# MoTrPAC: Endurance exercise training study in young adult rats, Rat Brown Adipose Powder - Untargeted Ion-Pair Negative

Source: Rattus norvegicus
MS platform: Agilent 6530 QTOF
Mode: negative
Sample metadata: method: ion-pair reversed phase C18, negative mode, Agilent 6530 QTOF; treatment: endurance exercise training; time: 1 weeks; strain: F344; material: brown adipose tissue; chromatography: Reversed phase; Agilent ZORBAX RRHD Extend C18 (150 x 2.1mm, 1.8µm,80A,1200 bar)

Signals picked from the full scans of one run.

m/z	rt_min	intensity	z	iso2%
457.318	15.62	2.1e3	-	-
606.378	15.62	2.0e3	-	-
631.259	15.64	6.2e3	-	-
716.238	15.64	5.5e3	-	-
505.376	15.64	4.7e3	1	-
466.296	15.64	4.5e3	-	-
801.215	15.64	4.0e3	-	-
475.245	15.64	3.9e3	-	-
886.192	15.64	3.1e3	-	-
520.313	15.64	3.1e3	-	-
594.342	15.64	2.9e3	-	-
971.170	15.64	2.2e3	-	-
1056.146	15.64	2.1e3	-	-
467.293	15.64	2.0e3	-	-
546.287	15.64	2.0e3	-	-
826.269	15.65	5.8e3	1	-
656.314	15.65	5.0e3	1	-
911.246	15.65	4.9e3	1	-
605.455	15.65	4.7e3	-	-
741.291	15.65	3.6e3	1	-
547.277	15.67	8.0e3	-	-
632.257	15.67	6.6e3	1	-
717.233	15.67	6.3e3	1	-
788.583	15.67	5.4e3	1	24
887.187	15.67	4.3e3	1	-
972.165	15.67	4.2e3	1	-
402.298	15.67	3.5e3	-	-
996.224	15.67	3.2e3	1	-
1142.122	15.67	2.9e3	-	-
1057.143	15.67	2.5e3	-	-
1081.203	15.67	2.5e3	1	-
1166.178	15.67	2.2e3	1	-
299.259	15.69	9.5e3	1	-
443.239	15.69	8.5e3	1	-
461.144	15.69	8.3e3	1	48
449.188	15.69	7.8e3	1	-
666.432	15.69	6.9e3	1	-
663.457	15.69	6.9e3	1	12
802.212	15.69	5.8e3	1	-
883.676	15.69	4.9e3	1	-
774.565	15.69	2.8e3	1	-
528.215	15.69	2.7e3	-	-
495.139	15.69	2.7e3	-	-
1122.996	15.69	2.5e3	-	-
534.166	15.69	2.4e3	-	-
609.527	15.70	3.4e3	1	-
567.342	15.70	2.5e3	-	-
531.191	15.70	2.3e3	-	-
680.296	15.70	2.2e3	-	-
1081.719	15.72	8.9e3	-	-
458.169	15.72	2.3e3	-	-
580.117	15.72	2.0e3	-	-
490.302	15.73	9.8e3	-	-
1166.696	15.73	7.5e3	1	13
231.944	15.73	5.2e3	-	-
953.041	15.73	3.0e3	-	-
631.471	15.73	2.8e3	-	-
481.124	15.73	2.8e3	-	-
487.331	15.73	2.1e3	1	-
387.286	15.73	2.0e3	-	-
312.172	15.75	7.2e3	-	-
566.102	15.75	2.9e3	-	-
735.242	15.75	2.6e3	1	-
543.341	15.77	8.2e3	1	11
411.252	15.77	7.7e3	1	-
565.286	15.77	5.7e3	1	-
384.312	15.77	3.6e3	-	-
650.265	15.77	3.6e3	1	-
540.366	15.77	3.3e3	1	-
491.317	15.77	2.9e3	-	-
820.220	15.77	2.9e3	-	-
450.299	15.77	2.6e3	-	-
621.334	15.78	7.9e3	1	22
852.611	15.78	4.5e3	1	-
805.438	15.78	3.3e3	1	-
464.291	15.78	2.4e3	-	-
706.311	15.78	2.0e3	-	-
1095.216	15.80	9.4e3	1	18
1180.194	15.80	7.5e3	1	-
1108.714	15.80	4.5e3	1	-
667.355	15.80	4.2e3	-	-
1193.691	15.80	3.5e3	1	-
664.384	15.80	3.5e3	1	-
1051.518	15.80	2.1e3	1	-
834.532	15.80	2.0e3	1	-
415.307	15.83	3.9e3	1	-
974.383	15.83	3.2e3	1	-
62.988	15.83	2.5e3	-	-
472.245	15.83	2.4e3	-	-
728.594	15.83	2.2e3	1	-
494.299	15.87	5.7e3	1	-
569.357	15.87	3.6e3	-	-
602.349	15.87	3.5e3	-	-
868.064	15.87	2.7e3	-	-
313.169	15.87	2.6e3	-	-
736.056	15.87	2.5e3	-	-
701.400	15.87	2.0e3	-	-
610.373	15.88	4.3e3	1	-
1038.019	15.88	3.4e3	-	-
712.440	15.88	2.9e3	1	-
